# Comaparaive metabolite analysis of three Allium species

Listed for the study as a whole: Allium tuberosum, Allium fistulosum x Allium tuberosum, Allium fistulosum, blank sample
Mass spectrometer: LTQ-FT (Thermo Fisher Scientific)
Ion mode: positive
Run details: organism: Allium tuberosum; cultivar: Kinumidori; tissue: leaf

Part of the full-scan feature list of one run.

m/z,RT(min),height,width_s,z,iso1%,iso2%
872.893,31.46,7.1e4,39,-,-,-
1090.363,31.46,3.4e4,28,-,-,-
906.713,31.46,2.7e4,17,-,-,-
315.088,31.46,1.6e4,37,-,-,-
242.077,31.46,1.5e4,14,-,-,-
554.176,31.49,1.7e4,26,-,-,-
1090.112,31.52,5.1e4,19,-,-,-
1090.614,31.52,2.8e4,30,-,-,-
886.898,31.52,1.9e4,17,-,-,-
872.240,31.52,1.6e4,28,-,-,-
872.473,31.55,2.6e4,37,-,-,-
359.751,31.55,2.4e4,16,-,-,-
872.253,31.55,2.0e4,28,-,-,-
419.442,31.55,1.6e4,17,-,-,-
389.112,31.58,7.2e4,90,-,-,-
534.053,31.58,3.4e4,73,-,-,-
871.891,31.61,6.4e4,39,-,-,-
391.284,31.61,2.5e4,21,-,-,-
872.674,31.61,2.2e4,16,-,-,-
1139.654,31.61,1.8e4,16,-,-,-
224.012,31.64,7.8e4,36,-,-,-
142.098,31.64,3.5e4,12,-,-,-
541.282,31.64,2.9e4,49,-,-,-
316.053,31.64,2.5e4,7,-,-,-
299.026,31.64,2.5e4,9,-,-,-
376.042,31.67,5.0e4,99,-,-,-
871.871,31.67,2.3e4,14,-,-,-
872.113,31.67,1.7e4,35,-,-,-
223.064,31.70,4.6e4,22,-,-,-
906.112,31.70,3.3e4,31,-,-,-
647.164,31.73,9.9e4,9,-,-,-
1147.390,31.73,6.9e4,9,1,70,-
1110.497,31.73,4.7e4,7,-,-,-
1083.532,31.73,3.9e4,11,2,102,-
688.190,31.73,3.5e4,9,-,-,-
840.218,31.73,3.1e4,7,-,-,-
599.163,31.73,2.7e4,13,-,-,-
981.738,31.73,2.5e4,9,-,-,-
811.263,31.73,1.7e4,11,-,-,-
480.157,31.73,1.6e4,21,-,-,-
821.220,31.76,6.1e4,7,-,-,-
1155.513,31.76,5.2e4,11,1,51,-
142.097,31.76,3.8e4,26,-,-,-
1011.266,31.76,2.7e4,9,-,-,-
198.185,31.76,1.9e4,25,-,-,-
981.537,31.79,3.4e4,7,-,-,-
382.029,31.79,2.5e4,42,-,-,-
810.883,31.82,3.4e4,23,-,-,-
283.031,31.82,2.3e4,7,-,-,-
609.240,31.82,1.6e4,24,-,-,-
610.304,31.85,1.8e4,150,-,-,-
1090.361,31.88,3.8e4,7,-,-,-
348.974,31.88,2.4e4,39,-,-,-
758.569,31.88,2.1e4,29,-,-,-
419.191,31.88,1.8e4,13,-,-,-
618.184,31.91,1.0e5,9,-,-,-
664.189,31.91,4.4e4,11,-,-,-
810.874,31.91,3.8e4,88,-,-,-
253.039,31.91,3.8e4,11,-,-,-
249.206,31.91,3.7e4,82,-,-,-
872.208,31.91,2.0e4,16,-,-,-
623.163,31.94,7.8e4,9,1,34,-
1072.032,31.94,5.0e4,9,2,76,-
787.178,31.94,4.9e4,9,-,-,-
1131.512,31.94,3.7e4,11,-,-,-
469.964,31.94,3.5e4,15,-,-,-
165.020,31.94,3.4e4,11,-,-,-
206.047,31.94,2.7e4,22,-,-,-
1124.682,31.94,2.0e4,13,-,-,-
325.042,31.97,6.6e4,11,-,-,-
163.026,31.97,5.9e4,11,-,-,-
252.054,31.97,4.7e4,9,-,-,-
578.310,31.97,2.6e4,17,-,-,-
589.067,31.97,2.5e4,13,-,-,-
609.310,31.97,2.0e4,123,-,-,-
194.517,31.97,1.9e4,7,-,-,-
191.029,31.97,1.8e4,19,-,-,-
618.020,32.00,8.2e4,32,-,-,-
378.039,32.00,4.0e4,104,-,-,-
893.415,32.00,2.7e4,9,-,-,-
818.412,32.00,2.4e4,75,-,-,-
812.420,32.03,3.1e4,62,-,-,-
811.376,32.03,2.4e4,46,-,-,-
223.064,32.06,3.7e4,32,-,-,-
303.976,32.06,2.3e4,25,-,-,-
442.337,32.06,2.1e4,33,-,-,-
224.012,32.10,7.0e4,9,-,-,-
488.157,32.10,3.5e4,8,-,-,-
997.546,32.13,2.3e4,9,-,-,-
872.271,32.13,1.7e4,19,-,-,-
810.934,32.16,4.2e4,44,-,-,-
269.812,32.16,2.5e4,13,-,-,-
1090.112,32.16,2.4e4,58,-,-,-
391.108,32.16,1.7e4,49,-,-,-
964.806,32.19,2.3e4,19,-,-,-
609.240,32.19,1.5e4,21,-,-,-
998.320,32.22,3.5e4,39,-,-,-
325.042,32.22,2.9e4,9,-,-,-
539.618,32.22,2.7e4,13,-,-,-
997.569,32.25,1.0e5,41,-,-,-
609.261,32.25,7.1e4,25,1,24,-
497.029,32.25,6.0e4,34,-,-,-
997.066,32.25,4.7e4,23,-,-,-
1090.610,32.25,1.9e4,13,-,-,-
810.377,32.28,4.3e4,63,-,-,-
194.517,32.28,2.8e4,6,-,-,-
627.246,32.28,2.3e4,10,-,-,-
810.844,32.28,1.8e4,54,-,-,-
468.075,32.28,1.8e4,15,-,-,-
997.318,32.35,8.4e4,37,2,98,-
204.051,32.35,7.0e4,8,-,-,-
310.953,32.35,3.1e4,12,-,-,-
252.054,32.38,9.9e4,10,-,-,-
351.979,32.38,7.4e4,12,-,-,-
998.070,32.38,5.1e4,40,-,-,-
194.517,32.38,3.7e4,8,-,-,-
211.029,32.38,3.6e4,12,-,-,-
819.302,32.38,2.9e4,10,-,-,-
142.097,32.38,2.7e4,10,-,-,-
758.570,32.38,1.6e4,16,-,-,-
204.051,32.41,4.7e4,16,-,-,-
873.092,32.41,4.1e4,10,-,-,-
965.059,32.41,1.8e4,20,-,-,-
224.012,32.44,6.6e4,14,-,-,-
810.379,32.44,3.7e4,20,-,-,-
609.310,32.44,2.1e4,50,-,-,-
810.433,32.51,6.2e4,263,-,-,-
539.611,32.51,1.9e4,8,-,-,-
224.012,32.54,8.7e4,20,-,-,-
610.294,32.54,3.7e4,95,-,-,-
378.025,32.54,2.1e4,129,-,-,-
810.883,32.57,3.1e4,33,-,-,-
142.097,32.57,3.1e4,17,-,-,-
266.233,32.57,2.8e4,85,-,-,-
163.025,32.61,6.7e4,17,-,-,-
391.284,32.61,2.1e4,15,-,-,-
578.311,32.61,2.1e4,37,-,-,-
315.096,32.64,2.7e4,22,-,-,-
382.029,32.64,2.5e4,87,-,-,-
840.501,32.64,1.6e4,17,-,-,-
1027.277,32.68,1.6e4,19,-,-,-
347.085,32.71,2.2e4,42,-,-,-
378.029,32.71,2.1e4,38,-,-,-
872.271,32.71,1.8e4,27,-,-,-
497.030,32.75,2.2e4,24,-,-,-
1028.566,32.78,2.6e4,26,-,-,-
1027.896,32.78,1.7e4,48,-,-,-
1028.374,32.78,1.6e4,58,-,-,-
1028.845,32.82,6.0e4,36,-,-,-
549.254,32.82,3.6e4,9,-,-,-
1028.123,32.82,2.6e4,42,-,-,-
1027.371,32.82,1.5e4,26,-,-,-
833.059,32.85,6.8e4,38,-,-,-
822.275,32.85,6.1e4,24,-,-,-
1028.064,32.85,5.5e4,54,-,-,-
163.025,32.85,5.3e4,24,-,-,-
1027.313,32.85,4.6e4,28,1,95,-
832.858,32.85,3.5e4,22,1,66,-
142.097,32.85,2.8e4,17,-,-,-
1028.274,32.85,1.7e4,50,-,-,-
480.157,32.85,1.5e4,28,-,-,-
822.475,32.89,6.5e4,46,-,-,-
1027.536,32.89,3.9e4,36,-,-,-
1370.453,32.89,3.8e4,48,-,-,-
833.660,32.89,3.8e4,32,-,-,-
822.876,32.89,3.8e4,40,-,-,-
243.072,32.89,3.0e4,17,-,-,-
810.450,32.89,2.6e4,207,-,-,-
1124.682,32.89,1.6e4,29,-,-,-
284.098,32.89,1.5e4,24,-,-,-
1027.724,32.89,1.5e4,30,-,-,-
282.102,32.93,8.7e4,9,-,-,-
264.090,32.93,5.1e4,72,-,-,-
223.064,32.93,5.1e4,38,-,-,-
1370.120,32.93,3.4e4,34,-,-,-
1029.096,32.93,3.4e4,13,-,-,-
833.259,32.96,6.4e4,42,-,-,-
211.028,32.96,6.2e4,6,-,-,-
810.469,32.96,1.9e4,30,2,58,-
315.088,32.96,1.7e4,60,-,-,-
1027.814,33.00,8.9e4,42,-,-,-
833.460,33.00,4.4e4,50,-,-,-
316.096,33.00,2.6e4,13,-,-,-
1027.564,33.04,8.0e4,44,-,-,-
351.979,33.04,7.2e4,13,-,-,-
252.055,33.04,6.2e4,13,-,-,-
309.998,33.04,2.1e4,59,-,-,-
1369.785,33.07,2.7e4,33,1,83,-
1041.074,33.07,1.9e4,25,2,103,-
822.074,33.11,3.7e4,26,-,-,-
223.571,33.11,1.9e4,26,-,-,-
224.012,33.14,9.6e4,28,-,-,-
163.025,33.14,3.7e4,37,-,-,-
1027.622,33.14,2.9e4,69,-,-,-
1495.669,33.14,2.3e4,48,-,-,-
415.018,33.14,1.9e4,50,-,-,-
1027.776,33.18,2.8e4,56,-,-,-
893.417,33.18,2.8e4,32,-,-,-
142.097,33.21,3.1e4,23,-,-,-
822.676,33.25,4.6e4,58,-,-,-
249.206,33.25,4.3e4,129,-,-,-
558.920,33.25,2.6e4,41,-,-,-
297.082,33.25,1.7e4,40,-,-,-
377.041,33.28,6.4e4,210,-,-,-
682.090,33.28,1.8e4,10,-,-,-
810.343,33.31,2.3e4,12,-,-,-
242.077,33.31,2.2e4,14,-,-,-
1027.523,33.31,2.2e4,28,-,-,-
1139.654,33.31,1.8e4,25,-,-,-
810.399,33.34,9.2e4,164,-,-,-
810.379,33.34,3.9e4,56,-,-,-
578.311,33.34,1.8e4,46,-,-,-
224.186,33.34,1.5e4,8,-,-,-
224.012,33.41,9.7e4,29,-,-,-
464.131,33.41,2.0e4,35,-,-,-
818.915,33.44,1.5e4,18,-,-,-
309.998,33.48,2.5e4,39,-,-,-
390.111,33.51,3.5e4,33,-,-,-
810.882,33.51,3.2e4,59,-,-,-
391.284,33.51,1.9e4,23,-,-,-
204.051,33.51,1.5e4,74,-,-,-
342.068,33.55,4.0e4,12,-,-,-
1008.566,33.55,3.3e4,21,2,84,-
818.413,33.55,2.7e4,13,-,-,-
817.838,33.55,2.2e4,15,-,-,-
465.993,33.55,2.2e4,8,-,-,-
223.064,33.58,5.7e4,35,-,-,-
142.098,33.58,2.9e4,21,-,-,-
269.813,33.58,2.2e4,10,-,-,-
283.104,33.58,1.8e4,81,-,-,-
1022.047,33.62,3.3e4,12,-,-,-
1343.755,33.62,3.3e4,15,3,207,-
359.740,33.62,1.9e4,19,-,-,-
330.264,33.65,2.9e4,11,-,-,-
1028.065,33.65,2.7e4,60,-,-,-
961.794,33.65,1.7e4,19,-,-,-
540.939,33.65,1.5e4,13,-,-,-
810.380,33.69,3.9e4,52,-,-,-
1008.317,33.69,3.8e4,19,2,97,-
1022.298,33.69,2.8e4,11,-,-,-
1046.078,33.72,8.6e4,16,-,-,-
1059.808,33.72,7.9e4,15,2,99,-
1394.434,33.72,6.1e4,18,3,214,-
1046.551,33.72,5.0e4,8,-,-,-
211.028,33.72,4.5e4,13,-,-,-
480.157,33.72,2.1e4,85,-,-,-
1047.081,33.76,1.1e5,23,-,-,-
847.848,33.76,6.5e4,23,1,45,-
264.090,33.76,5.2e4,35,-,-,-
1059.559,33.76,4.4e4,16,2,170,-
1394.710,33.76,2.9e4,15,3,145,-
1046.298,33.76,2.7e4,16,2,146,-
315.088,33.76,2.1e4,26,-,-,-
1047.050,33.76,2.0e4,22,-,-,-
1395.495,33.76,1.6e4,19,-,-,-
848.649,33.79,7.9e4,19,-,-,-
539.616,33.79,2.5e4,35,-,-,-
224.012,33.83,1.0e5,38,-,-,-
359.750,33.83,2.7e4,46,-,-,-
848.432,33.83,2.5e4,12,-,-,-
1123.680,33.86,4.8e4,16,-,-,-
559.207,33.86,2.7e4,14,-,-,-
1139.654,33.86,2.4e4,30,1,58,-
391.109,33.86,2.3e4,33,-,-,-
489.037,33.86,1.8e4,90,-,-,-
224.012,33.89,9.7e4,8,-,-,-
933.317,33.89,7.7e4,18,1,63,-
327.038,33.89,5.5e4,14,-,-,-
702.070,33.89,5.2e4,14,1,34,-
356.084,33.89,4.5e4,12,-,-,-
700.073,33.89,2.8e4,12,-,-,-
645.998,33.89,1.9e4,10,-,-,-
609.240,33.89,1.8e4,136,-,-,-
535.052,33.89,1.8e4,26,-,-,-
251.524,33.89,1.8e4,8,-,-,-
380.037,33.89,1.8e4,37,-,-,-
778.538,33.89,1.7e4,48,-,-,-
342.069,33.92,6.4e4,14,-,-,-
680.119,33.92,3.9e4,10,-,-,-
465.993,33.92,3.5e4,16,-,-,-
376.032,33.92,2.7e4,219,-,-,-
325.045,33.92,2.5e4,14,-,-,-
618.021,33.92,2.4e4,10,-,-,-
382.029,33.92,2.0e4,26,-,-,-
610.295,33.96,3.6e4,44,-,-,-
609.311,33.96,2.2e4,174,-,-,-
759.573,33.96,1.6e4,52,-,-,-
559.224,33.96,1.6e4,17,-,-,-
377.041,33.99,6.5e4,71,-,-,-
315.089,34.02,2.6e4,17,-,-,-
332.280,34.05,7.3e4,12,-,-,-
283.104,34.05,1.8e4,13,-,-,-
195.088,34.12,1.5e4,80,-,-,-
534.053,34.15,7.0e4,166,-,-,-
818.915,34.15,1.8e4,39,-,-,-
282.101,34.22,9.5e4,12,-,-,-
315.096,34.22,3.8e4,54,-,-,-
376.028,34.22,2.5e4,21,-,-,-
378.025,34.22,2.1e4,36,-,-,-
811.385,34.22,2.0e4,42,-,-,-
811.375,34.22,1.8e4,74,-,-,-
1056.840,34.25,2.0e4,11,-,-,-
269.812,34.25,1.7e4,10,-,-,-
235.178,34.28,2.1e4,17,-,-,-
554.176,34.31,1.9e4,15,-,-,-
810.377,34.37,3.7e4,22,2,97,-
675.266,34.40,4.2e4,7,-,-,-
470.357,34.40,1.6e4,34,-,-,-
242.074,34.43,4.6e4,82,-,-,-
833.059,34.43,2.4e4,9,-,-,-
812.421,34.43,2.4e4,103,-,-,-
833.459,34.43,2.4e4,19,-,-,-
833.260,34.43,2.3e4,7,-,-,-
316.287,34.43,2.2e4,13,-,-,-
961.794,34.43,2.1e4,24,-,-,-
215.849,34.43,1.7e4,27,-,-,-
241.077,34.46,4.0e4,8,-,-,-
284.097,34.46,1.8e4,30,-,-,-
163.025,34.53,3.4e4,67,-,-,-
810.843,34.53,1.7e4,11,-,-,-
381.036,34.56,3.7e4,205,-,-,-
376.032,34.56,3.4e4,21,-,-,-
811.647,34.56,3.2e4,17,-,-,-
1004.499,34.56,2.5e4,15,-,-,-
380.037,34.56,1.9e4,86,-,-,-
391.285,34.56,1.9e4,34,-,-,-
810.399,34.59,1.0e5,189,-,-,-
223.064,34.59,7.5e4,22,-,-,-
377.042,34.59,6.8e4,34,-,-,-
559.216,34.59,6.3e4,19,-,-,-
1357.066,34.59,6.2e4,13,-,-,-
243.071,34.59,5.7e4,46,-,-,-
342.069,34.59,3.7e4,9,-,-,-
814.824,34.59,3.7e4,17,-,-,-
558.586,34.59,3.6e4,63,-,-,-
1340.150,34.59,3.5e4,7,-,-,-
378.029,34.59,3.0e4,26,-,-,-
814.224,34.59,2.9e4,17,1,56,-
811.843,34.59,2.4e4,15,-,-,-
879.448,34.59,2.4e4,11,-,-,-
1338.372,34.62,9.9e4,15,3,251,-
1004.543,34.62,7.9e4,19,2,72,-
1017.772,34.62,4.8e4,17,2,108,-
933.319,34.62,4.5e4,13,1,75,-
814.624,34.62,4.3e4,11,-,-,-
1014.557,34.62,3.7e4,15,-,-,-
142.098,34.62,3.2e4,43,-,-,-
464.131,34.62,2.8e4,21,-,-,-
359.748,34.62,2.7e4,17,-,-,-
539.608,34.62,2.3e4,9,-,-,-
1018.080,34.62,2.1e4,24,-,-,-
1004.197,34.62,1.9e4,15,3,187,-
1357.400,34.65,6.7e4,11,-,-,-
223.064,34.65,6.5e4,15,-,-,-
1339.810,34.65,6.3e4,17,-,-,-
325.042,34.65,6.3e4,15,-,-,-
1356.732,34.65,6.3e4,15,1,53,-
1004.293,34.65,6.2e4,15,2,126,-
1018.024,34.65,5.8e4,13,-,-,-
317.090,34.65,5.1e4,202,-,-,-
811.442,34.65,4.5e4,33,-,-,-
1013.807,34.65,3.6e4,17,2,91,-
1018.523,34.65,3.0e4,22,-,-,-
1017.520,34.65,2.7e4,11,-,-,-
215.850,34.65,2.6e4,15,-,-,-
1005.100,34.65,2.4e4,17,-,-,-
814.597,34.65,1.9e4,9,-,-,-
1339.863,34.65,1.7e4,15,-,-,-
1340.482,34.65,1.7e4,9,-,-,-
610.275,34.68,6.1e4,31,1,18,-
814.423,34.68,4.3e4,17,-,-,-
1338.476,34.68,4.0e4,15,3,215,-
1017.300,34.68,3.6e4,13,-,-,-
1004.268,34.68,3.4e4,19,3,112,-
342.069,34.68,3.4e4,7,-,-,-
1338.862,34.68,3.2e4,15,3,123,-
815.024,34.68,2.2e4,13,-,-,-
818.414,34.68,2.2e4,30,-,-,-
1005.021,34.68,2.1e4,19,-,-,-
378.039,34.72,4.7e4,42,-,-,-
1014.058,34.72,3.7e4,17,-,-,-
315.089,34.72,2.8e4,32,-,-,-
242.078,34.72,2.3e4,39,-,-,-
811.246,34.72,2.3e4,33,-,-,-
811.045,34.72,1.8e4,18,-,-,-
1004.017,34.72,1.6e4,13,3,201,-
382.029,34.75,3.1e4,52,-,-,-
1004.767,34.75,2.8e4,24,-,-,-
269.809,34.75,2.8e4,21,-,-,-
198.185,34.75,2.2e4,34,-,-,-
554.176,34.75,2.2e4,14,-,-,-
332.272,34.75,1.6e4,13,-,-,-
242.074,34.78,4.8e4,18,-,-,-
1339.530,34.78,2.7e4,14,-,-,-
282.097,34.78,1.8e4,43,-,-,-
332.274,34.81,3.3e4,7,-,-,-
505.099,34.81,3.2e4,116,-,-,-
236.184,34.84,5.3e4,18,-,-,-
1123.679,34.84,2.4e4,31,-,-,-
332.287,34.84,2.1e4,11,-,-,-
